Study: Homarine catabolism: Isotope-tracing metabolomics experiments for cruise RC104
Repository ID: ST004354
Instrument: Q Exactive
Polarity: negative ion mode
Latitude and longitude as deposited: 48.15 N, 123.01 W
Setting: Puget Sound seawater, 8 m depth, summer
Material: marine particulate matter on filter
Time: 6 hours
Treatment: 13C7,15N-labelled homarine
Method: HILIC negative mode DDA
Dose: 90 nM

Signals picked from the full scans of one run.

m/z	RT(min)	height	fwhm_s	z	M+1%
263.1648	1.56	1.4e4	13	-	-
246.9294	1.56	1.4e4	12	-	-
333.1341	1.56	1.4e4	26	-	-
317.0424	1.58	2.8e4	15	-	-
253.1440	1.58	2.4e4	27	-	-
317.1391	1.58	1.8e4	20	-	-
61.1149	1.61	7.0e4	6	-	-
125.8978	1.61	3.1e4	67	-	-
134.8637	1.61	2.9e4	63	-	-
225.1125	1.61	2.7e4	30	-	-
121.0282	1.61	2.5e4	38	-	-
203.0130	1.61	2.5e4	18	-	-
118.9912	1.61	2.1e4	16	-	-
288.9971	1.61	2.0e4	8	-	-
116.0241	1.61	1.9e4	34	-	-
249.0318	1.61	1.7e4	9	-	-
187.1331	1.61	1.7e4	24	-	-
61.0202	1.61	1.4e4	23	-	-
347.1494	1.61	1.4e4	27	-	-
212.1312	1.63	3.9e4	20	-	-
165.0398	1.63	3.8e4	18	-	-
209.0942	1.63	3.4e4	16	-	-
61.0167	1.63	2.9e4	9	-	-
185.1538	1.63	1.9e4	23	-	-
265.1571	1.63	1.6e4	27	-	-
331.1549	1.63	1.6e4	32	-	-
319.1545	1.63	1.4e4	13	-	-
183.0089	1.63	1.3e4	9	-	-
173.1173	1.66	8.1e4	21	1	12
173.0045	1.66	5.7e4	24	-	-
207.0291	1.66	2.0e4	31	-	-
129.0145	1.67	2.5e4	19	-	-
199.0426	1.67	2.2e4	14	-	-
417.1761	1.67	2.1e4	11	-	-
363.1808	1.67	1.4e4	15	-	-
136.8618	1.67	1.3e4	24	-	-
199.0968	1.70	5.1e4	6	-	-
299.1860	1.70	4.8e4	19	-	-
125.8990	1.70	3.8e4	109	-	-
405.1760	1.70	3.7e4	18	-	-
459.1867	1.70	2.3e4	16	-	-
61.0255	1.70	1.6e4	27	-	-
115.0055	1.70	1.5e4	50	-	-
361.1650	1.70	1.5e4	20	-	-
347.1859	1.70	1.3e4	13	-	-
241.1439	1.70	1.3e4	9	-	-
271.0854	1.71	5.2e4	11	-	-
349.2015	1.71	2.7e4	29	-	-
313.1442	1.71	2.0e4	21	-	-
172.0618	1.71	2.0e4	30	-	-
158.9553	1.71	1.6e4	68	-	-
315.1598	1.71	1.6e4	30	-	-
501.1971	1.71	1.3e4	14	-	-
243.0869	1.71	1.2e4	12	-	-
61.1150	1.74	8.9e4	10	-	-
141.0002	1.74	8.4e4	69	-	-
211.2790	1.74	5.1e4	11	-	-
212.8739	1.74	4.7e4	11	-	-
121.0282	1.74	2.4e4	13	-	-
177.0911	1.74	2.3e4	26	-	-
221.0813	1.74	1.9e4	36	-	-
365.1963	1.74	1.6e4	19	-	-
173.0221	1.76	5.7e4	16	-	-
303.1235	1.76	1.4e4	27	-	-
160.0141	1.76	1.4e4	13	-	-
295.1182	1.76	1.3e4	12	-	-
96.9869	1.76	1.2e4	25	-	-
147.0835	1.79	3.0e4	23	-	-
179.0340	1.81	6.9e4	23	1	12
145.0508	1.81	5.4e4	7	-	-
351.2172	1.81	2.5e4	10	-	-
153.0910	1.81	2.3e4	38	-	-
134.8649	1.81	1.8e4	39	-	-
107.0489	1.81	1.6e4	28	-	-
213.0217	1.81	1.6e4	14	-	-
419.2071	1.81	1.5e4	18	-	-
234.0436	1.81	1.5e4	8	-	-
170.1176	1.81	1.4e4	30	-	-
61.0030	1.81	1.3e4	40	-	-
371.1341	1.83	2.4e4	12	-	-
375.1655	1.83	2.1e4	22	-	-
333.2067	1.83	1.6e4	31	-	-
405.1430	1.83	1.5e4	16	-	-
227.1281	1.83	1.5e4	26	-	-
253.0713	1.83	1.5e4	20	-	-
219.0291	1.83	1.3e4	13	-	-
153.0216	1.86	3.1e4	8	-	-
289.1291	1.86	1.3e4	18	-	-
71.0125	1.86	1.2e4	8	-	-
159.0064	1.87	6.6e4	16	-	-
505.1918	1.87	2.4e4	24	-	-
159.0252	1.87	1.9e4	16	-	-
111.0438	1.87	1.6e4	14	-	-
255.1233	1.87	1.4e4	23	-	-
203.0153	1.87	1.3e4	9	-	-
133.9435	1.87	1.2e4	11	-	-
197.0810	1.90	5.7e4	31	-	-
301.2016	1.90	3.0e4	22	-	-
185.1175	1.90	2.9e4	20	-	-
165.0183	1.90	2.4e4	26	-	-
195.1020	1.90	1.7e4	32	-	-
101.0343	1.90	1.6e4	34	-	-
267.1235	1.90	1.5e4	24	-	-
269.1028	1.90	1.4e4	21	-	-
157.0096	1.92	4.3e4	12	-	-
61.0361	1.92	3.8e4	11	-	-
117.0908	1.92	2.6e4	20	-	-
225.0068	1.92	2.3e4	32	-	-
435.1864	1.92	2.2e4	16	-	-
361.1171	1.92	1.7e4	14	-	-
195.0292	1.92	1.6e4	26	-	-
209.1175	1.92	1.3e4	17	-	-
225.0761	1.94	3.6e4	23	-	-
159.1016	1.94	3.3e4	19	-	-
291.1598	1.94	1.9e4	12	-	-
61.0199	1.94	1.7e4	24	-	-
211.7863	1.94	1.3e4	17	-	-
156.9954	1.94	1.3e4	8	-	-
180.0452	1.96	2.6e4	19	-	-
193.0135	1.96	2.3e4	29	-	-
213.1126	1.96	1.9e4	29	-	-
457.1705	1.96	1.4e4	14	-	-
89.0415	1.96	1.3e4	10	-	-
352.9686	1.96	1.3e4	22	-	-
61.1150	1.99	1.0e5	4	-	-
247.0041	1.99	2.2e4	23	-	-
312.9762	1.99	2.0e4	19	-	-
151.0753	1.99	1.9e4	46	-	-
90.0084	1.99	1.6e4	14	-	-
181.0097	1.99	1.6e4	16	-	-
160.9533	1.99	1.5e4	20	-	-
235.0606	1.99	1.2e4	10	-	-
143.0491	1.99	1.2e4	19	-	-
213.9630	2.01	9.2e4	27	-	-
211.2787	2.01	5.0e4	20	-	-
183.0112	2.01	4.8e4	7	-	-
61.0158	2.01	2.4e4	11	-	-
237.1338	2.01	2.0e4	9	-	-
181.0861	2.01	1.8e4	20	-	-
61.0257	2.01	1.5e4	9	-	-
281.1390	2.01	1.2e4	19	-	-
145.0859	2.03	5.0e4	22	-	-
329.1238	2.03	3.5e4	18	-	-
241.1075	2.03	2.4e4	23	-	-
421.1709	2.03	2.3e4	11	-	-
141.0002	2.06	7.4e4	24	-	-
112.9843	2.06	3.5e4	23	-	-
159.0836	2.06	2.3e4	20	-	-
287.1133	2.06	2.3e4	16	-	-
444.1464	2.06	1.8e4	8	-	-
514.3234	2.06	1.6e4	22	-	-
290.9943	2.06	1.3e4	8	-	-
237.0762	2.06	1.3e4	15	-	-
137.0596	2.06	1.2e4	30	-	-
243.1790	2.08	2.4e4	14	-	-
212.1234	2.08	1.7e4	14	-	-
117.9274	2.10	2.9e4	47	-	-
281.1028	2.10	1.5e4	47	-	-
331.1395	2.10	1.4e4	9	-	-
114.9332	2.10	1.4e4	37	-	-
189.1123	2.10	1.3e4	8	-	-
317.0907	2.12	2.1e4	15	-	-
172.1050	2.12	1.8e4	26	-	-
148.0505	2.14	1.0e5	6	-	-
163.0615	2.14	1.0e5	6	-	-
133.0508	2.14	9.6e4	8	-	-
122.0347	2.14	9.1e4	7	-	-
136.0505	2.14	8.7e4	6	-	-
131.0350	2.14	7.2e4	7	-	-
150.0660	2.14	6.3e4	14	-	-
175.0615	2.14	5.3e4	6	-	-
159.0666	2.14	4.7e4	6	-	-
193.1073	2.14	3.8e4	12	-	-
212.1315	2.14	3.6e4	32	-	-
66.0084	2.14	2.8e4	9	-	-
152.0454	2.14	2.2e4	5	-	-
113.0343	2.14	2.1e4	12	-	-
132.0191	2.14	2.1e4	9	-	-
172.0619	2.14	1.9e4	8	-	-
160.0618	2.14	1.7e4	19	-	-
209.0183	2.14	1.5e4	15	-	-
117.0445	2.14	1.4e4	27	-	-
63.9912	2.14	1.2e4	8	-	-
152.0342	2.14	1.2e4	31	-	-
145.0508	2.17	8.9e4	12	-	-
61.1149	2.17	8.6e4	15	-	-
183.0112	2.17	5.1e4	9	-	-
255.0871	2.17	4.8e4	15	-	-
217.0415	2.17	2.4e4	15	-	-
105.0544	2.17	2.2e4	14	-	-
228.0952	2.17	1.9e4	26	-	-
61.0142	2.17	1.8e4	63	-	-
188.9507	2.17	1.7e4	17	-	-
211.0664	2.17	1.3e4	59	-	-
126.9038	2.17	1.3e4	29	-	-
193.0498	2.19	2.2e4	51	-	-
160.0506	2.19	1.9e4	37	-	-
281.2482	2.19	1.8e4	34	-	-
169.0132	2.19	1.5e4	26	-	-
375.1292	2.21	6.7e4	15	-	-
180.0326	2.21	5.3e4	15	-	-
129.0545	2.21	3.5e4	16	-	-
181.0167	2.21	2.4e4	19	-	-
61.0167	2.21	2.4e4	23	-	-
175.0966	2.21	2.0e4	27	-	-
209.0479	2.21	1.8e4	15	-	-
228.1599	2.24	5.3e4	16	-	-
401.2398	2.24	2.4e4	8	-	-
123.0439	2.24	1.7e4	26	-	-
61.0041	2.24	1.6e4	63	-	-
136.0028	2.24	1.5e4	16	-	-
61.0068	2.24	1.2e4	13	-	-
183.1017	2.26	4.9e4	16	-	-
88.0390	2.26	4.7e4	127	-	-
360.2387	2.26	4.1e4	11	-	-
211.0970	2.26	3.1e4	13	-	-
196.0244	2.26	2.9e4	30	-	-
163.0754	2.26	2.1e4	16	-	-
178.9646	2.26	2.1e4	20	-	-
211.7863	2.26	1.3e4	46	-	-
212.3612	2.26	1.3e4	22	-	-
338.2445	2.28	2.8e4	13	-	-
287.1285	2.28	2.7e4	11	-	-
74.9895	2.28	2.7e4	20	-	-
98.0347	2.28	1.9e4	12	-	-
337.1325	2.28	1.3e4	11	-	-
305.1239	2.30	8.8e4	11	-	-
192.0328	2.30	7.1e4	12	-	-
163.0390	2.30	5.1e4	12	-	-
212.1323	2.30	3.2e4	12	-	-
153.0182	2.30	2.6e4	11	-	-
291.1599	2.30	2.3e4	11	-	-
189.1123	2.30	2.2e4	8	-	-
237.0763	2.30	1.4e4	15	-	-
213.0430	2.33	7.7e4	9	-	-
223.0606	2.33	3.2e4	15	-	-
243.1234	2.33	1.7e4	8	-	-
130.9299	2.33	1.2e4	13	-	-
349.2015	2.35	4.0e4	13	-	-
212.0172	2.35	3.9e4	17	-	-
138.0185	2.35	3.7e4	25	-	-
303.2174	2.35	3.4e4	13	-	-
137.0232	2.35	3.2e4	21	-	-
379.1153	2.35	3.0e4	9	-	-
337.1501	2.35	2.2e4	7	-	-
195.0657	2.35	1.7e4	21	-	-
61.0202	2.35	1.3e4	14	-	-
271.0821	2.35	1.3e4	5	-	-
134.0059	2.35	1.2e4	8	-	-
241.0712	2.37	4.5e4	15	-	-
187.0173	2.37	4.4e4	11	-	-
224.9845	2.37	4.3e4	27	-	-
273.0977	2.37	2.8e4	13	-	-
186.1127	2.37	2.5e4	10	-	-
120.0079	2.37	2.2e4	5	-	-
139.0753	2.37	2.2e4	8	-	-
185.0447	2.37	2.2e4	10	-	-
253.1078	2.37	1.7e4	43	-	-
107.0489	2.37	1.6e4	34	-	-
273.1705	2.37	1.5e4	9	-	-
126.9038	2.37	1.5e4	6	-	-
379.1757	2.37	1.4e4	8	-	-
301.1289	2.37	1.2e4	15	-	-
208.1098	2.39	1.1e5	7	-	-
214.1440	2.39	1.0e5	5	-	-
139.0059	2.39	9.9e4	17	-	-
187.0603	2.39	9.3e4	7	-	-
135.0440	2.39	9.1e4	6	-	-
185.0811	2.39	9.1e4	6	-	-
143.0702	2.39	9.0e4	7	-	-
171.0652	2.39	8.4e4	6	-	-
291.1082	2.39	6.6e4	4	-	-
173.1173	2.39	6.5e4	6	-	-
201.0759	2.39	6.5e4	6	-	-
155.0703	2.39	6.4e4	6	-	-
173.0809	2.39	5.6e4	5	-	-
169.0860	2.39	5.4e4	7	-	-
259.0820	2.39	4.9e4	6	-	-
238.1272	2.39	4.5e4	6	-	-
215.0919	2.39	4.3e4	15	-	-
125.0595	2.39	4.2e4	8	-	-
78.9176	2.39	4.2e4	48	-	-
127.0388	2.39	3.9e4	8	-	-
173.0445	2.39	3.8e4	7	-	-
169.0496	2.39	3.6e4	9	-	-
365.1963	2.39	3.6e4	6	-	-
183.0653	2.39	3.5e4	7	-	-
115.0388	2.39	3.5e4	9	-	-
83.0489	2.39	3.5e4	6	-	-
187.0967	2.39	3.5e4	16	-	-
243.0869	2.39	3.3e4	8	-	-
217.0710	2.39	3.1e4	10	-	-
203.0916	2.39	2.9e4	5	-	-
201.1123	2.39	2.7e4	10	-	-
193.0861	2.39	2.6e4	6	-	-
155.0338	2.39	2.6e4	7	-	-
239.0919	2.39	2.4e4	16	-	-
269.0664	2.39	2.4e4	6	-	-
179.0704	2.39	2.4e4	11	-	-
257.1027	2.39	2.4e4	10	-	-
113.0595	2.39	2.3e4	12	-	-
221.0813	2.39	2.3e4	18	-	-
111.0438	2.39	2.3e4	18	-	-
223.0968	2.39	2.3e4	7	-	-
256.1550	2.39	2.2e4	7	-	-
99.0074	2.39	2.1e4	6	-	-
97.0282	2.39	2.1e4	15	-	-
161.0814	2.39	1.9e4	18	-	-
381.1913	2.39	1.9e4	11	-	-
165.0548	2.39	1.9e4	15	-	-
351.2174	2.39	1.9e4	7	-	-
141.0545	2.39	1.9e4	10	-	-
216.1071	2.39	1.8e4	9	-	-
167.0703	2.39	1.7e4	43	-	-
141.0182	2.39	1.7e4	12	-	-
109.0646	2.39	1.7e4	7	-	-
403.1605	2.39	1.6e4	7	-	-
229.1076	2.39	1.6e4	7	-	-
61.0364	2.39	1.6e4	20	-	-
195.1019	2.39	1.3e4	11	-	-
314.0840	2.42	3.5e4	4	-	-
159.1016	2.42	3.3e4	6	-	-
151.0390	2.42	2.6e4	11	-	-
127.0753	2.42	2.4e4	7	-	-
214.0915	2.42	2.3e4	6	-	-
229.0712	2.42	2.1e4	23	-	-
227.0555	2.42	1.7e4	18	-	-
231.0870	2.42	1.3e4	6	-	-
217.0170	2.42	1.2e4	11	-	-
121.0507	2.44	1.1e5	9	-	-
265.1290	2.44	8.6e4	6	-	-
175.0616	2.44	3.8e4	11	-	-
61.0167	2.44	2.8e4	19	-	-
90.9322	2.44	2.3e4	27	-	-
112.0391	2.44	2.0e4	10	-	-
158.0815	2.44	1.9e4	11	-	-
93.0000	2.44	1.8e4	26	-	-
161.0458	2.44	1.7e4	35	-	-
164.0455	2.44	1.6e4	15	-	-
150.0298	2.44	1.5e4	17	-	-
105.0445	2.47	1.1e5	8	-	-
136.0504	2.47	1.0e5	7	-	-
65.0132	2.47	9.4e4	7	-	-
123.0551	2.47	8.8e4	17	-	-
130.0398	2.47	8.7e4	8	-	-
134.0348	2.47	8.2e4	17	-	-
150.0662	2.47	8.1e4	8	-	-
148.0505	2.47	7.6e4	14	-	-
118.0398	2.47	7.4e4	17	-	-
110.0347	2.47	7.4e4	8	-	-
68.0128	2.47	7.2e4	8	-	-
163.0615	2.47	7.0e4	6	-	-
122.0347	2.47	7.0e4	7	-	-
131.0351	2.47	6.8e4	8	-	-
124.0504	2.47	6.7e4	8	-	-
111.0551	2.47	6.0e4	17	-	-
147.0665	2.47	5.0e4	11	-	-
96.0554	2.47	5.0e4	11	-	-
138.0661	2.47	5.0e4	8	-	-
186.0776	2.47	4.0e4	8	-	-
159.0666	2.47	4.0e4	12	-	-
108.0190	2.47	3.9e4	10	-	-
121.0394	2.47	3.8e4	6	-	-
162.0662	2.47	3.7e4	8	-	-
134.0712	2.47	3.7e4	17	-	-
146.0712	2.47	3.5e4	11	-	-
66.0084	2.47	3.2e4	8	-	-
90.0084	2.47	3.1e4	26	-	-
173.0824	2.47	3.1e4	39	-	-
111.0187	2.47	3.0e4	8	-	-
177.0772	2.47	3.0e4	11	-	-
76.9867	2.47	3.0e4	39	-	-
190.0725	2.47	2.8e4	7	-	-
149.0458	2.47	2.7e4	12	-	-
99.9245	2.47	2.6e4	19	-	-
165.0772	2.47	2.5e4	20	-	-
119.0602	2.47	2.4e4	20	-	-
116.0241	2.47	2.3e4	11	-	-
188.0919	2.47	2.0e4	53	-	-
162.0775	2.47	1.8e4	13	-	-
160.0616	2.47	1.8e4	9	-	-
104.0241	2.47	1.7e4	18	-	-
177.0184	2.47	1.7e4	20	-	-
138.0297	2.47	1.6e4	26	-	-
140.0454	2.47	1.6e4	8	-	-
174.0778	2.47	1.5e4	7	-	-
110.0235	2.47	1.4e4	43	-	-
117.0184	2.47	1.4e4	37	-	-
128.0341	2.47	1.3e4	39	-	-
99.0186	2.49	5.1e4	32	-	-
209.0447	2.49	4.8e4	24	-	-
171.0668	2.49	4.1e4	11	-	-
114.0184	2.49	3.5e4	28	-	-
137.0345	2.49	2.8e4	17	-	-
203.0554	2.49	1.9e4	41	-	-
74.0234	2.49	1.8e4	47	-	-
127.8961	2.49	1.3e4	8	-	-
170.0813	2.49	1.3e4	28	-	-
228.9313	2.51	7.3e4	85	-	-
74.9925	2.51	5.7e4	109	-	-
